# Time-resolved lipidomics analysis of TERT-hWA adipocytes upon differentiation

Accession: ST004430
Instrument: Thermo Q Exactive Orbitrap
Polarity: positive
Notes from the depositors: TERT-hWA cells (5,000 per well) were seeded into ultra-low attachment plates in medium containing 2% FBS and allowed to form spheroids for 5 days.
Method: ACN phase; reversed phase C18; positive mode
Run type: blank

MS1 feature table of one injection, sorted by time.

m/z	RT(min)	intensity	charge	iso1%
585.4777	28.83	5.1e4	-	-
531.4782	28.88	8.5e4	-	-
349.2374	28.88	7.0e4	-	-
339.1785	28.88	6.5e4	-	-
538.8006	28.88	5.7e4	-	-
258.2069	28.88	4.9e4	-	-
320.2436	28.92	7.8e4	-	-
348.2022	28.92	6.8e4	-	-
290.9526	28.92	6.3e4	-	-
378.3215	28.92	5.6e4	-	-
555.1774	28.92	5.3e4	-	-
273.1391	28.92	5.3e4	-	-
279.1947	28.92	5.0e4	-	-
365.1936	28.92	4.7e4	-	-
644.4955	28.96	1.1e5	-	-
256.1759	28.96	8.3e4	-	-
278.2694	28.96	7.5e4	-	-
298.2460	28.96	7.2e4	-	-
334.8374	28.96	5.8e4	-	-
284.3315	28.96	5.4e4	-	-
299.2584	29.01	8.3e4	-	-
297.2058	29.01	5.7e4	-	-
688.5218	29.01	5.3e4	-	-
400.8281	29.05	9.4e4	-	-
357.2038	29.05	5.1e4	-	-
369.2976	29.10	6.7e4	-	-
409.9181	29.10	6.0e4	-	-
276.1810	29.14	7.3e4	-	-
750.7939	29.14	6.3e4	-	-
493.4450	29.14	5.7e4	-	-
353.1941	29.14	5.5e4	-	-
563.8224	29.14	5.5e4	-	-
469.3937	29.18	1.0e5	-	-
293.1963	29.18	9.7e4	-	-
330.1702	29.18	7.9e4	-	-
286.2017	29.18	6.9e4	-	-
300.1810	29.18	6.8e4	-	-
684.8043	29.18	4.9e4	-	-
290.2774	29.18	4.8e4	-	-
352.3063	29.23	1.3e5	-	-
497.4251	29.23	9.9e4	-	-
279.1211	29.23	7.0e4	-	-
301.1637	29.23	6.4e4	-	-
316.2123	29.23	6.4e4	-	-
694.8331	29.23	5.3e4	-	-
292.1758	29.27	5.8e4	-	-
286.1654	29.27	5.5e4	-	-
594.6025	29.27	4.6e4	-	-
366.2643	29.32	1.2e5	-	-
279.1803	29.32	7.6e4	-	-
309.2840	29.32	6.1e4	-	-
306.2640	29.32	4.4e4	-	-
288.2173	29.36	8.1e4	-	-
371.8852	29.36	5.5e4	-	-
465.3778	29.40	7.9e4	-	-
479.3937	29.45	1.2e5	-	-
273.1391	29.49	5.7e4	-	-
280.1757	29.49	5.5e4	-	-
468.8727	29.49	5.0e4	-	-
288.2255	29.54	9.0e4	-	-
327.3820	29.54	6.8e4	-	-
279.1942	29.54	5.7e4	-	-
336.2384	29.54	5.3e4	-	-
353.2303	29.54	5.1e4	-	-
328.2484	29.54	5.0e4	-	-
306.9436	29.58	1.3e5	-	-
374.3270	29.58	7.0e4	-	-
261.1313	29.58	6.5e4	-	-
305.2455	29.58	5.7e4	-	-
719.8542	29.58	4.9e4	-	-
738.8255	29.58	4.7e4	-	-
268.1992	29.62	6.2e4	-	-
493.4451	29.62	6.0e4	-	-
389.1124	29.62	5.6e4	-	-
470.2466	29.67	1.1e5	-	-
659.5141	29.67	5.4e4	-	-
355.2890	29.71	6.4e4	-	-
399.2500	29.76	7.1e4	-	-
253.2165	29.80	9.3e4	-	-
330.2642	29.80	5.6e4	-	-
269.0745	29.80	5.4e4	-	-
288.1808	29.84	1.1e5	-	-
377.3269	29.89	7.8e4	-	-
425.9070	29.89	7.3e4	-	-
498.4007	29.89	6.4e4	-	-
334.2952	29.89	5.8e4	-	-
375.2145	29.89	5.7e4	-	-
586.4535	29.89	5.4e4	-	-
272.2589	29.89	5.0e4	-	-
560.5219	29.89	4.9e4	-	-
381.1891	29.93	9.7e4	-	-
557.4462	29.93	8.3e4	-	-
774.2739	29.93	5.3e4	-	-
688.5217	29.93	5.3e4	-	-
325.1995	30.02	9.5e4	-	-
344.0351	30.02	5.2e4	-	-
255.1959	30.06	1.1e5	-	-
310.2007	30.06	7.5e4	-	-
257.2114	30.06	5.2e4	-	-
468.8729	30.06	5.1e4	-	-
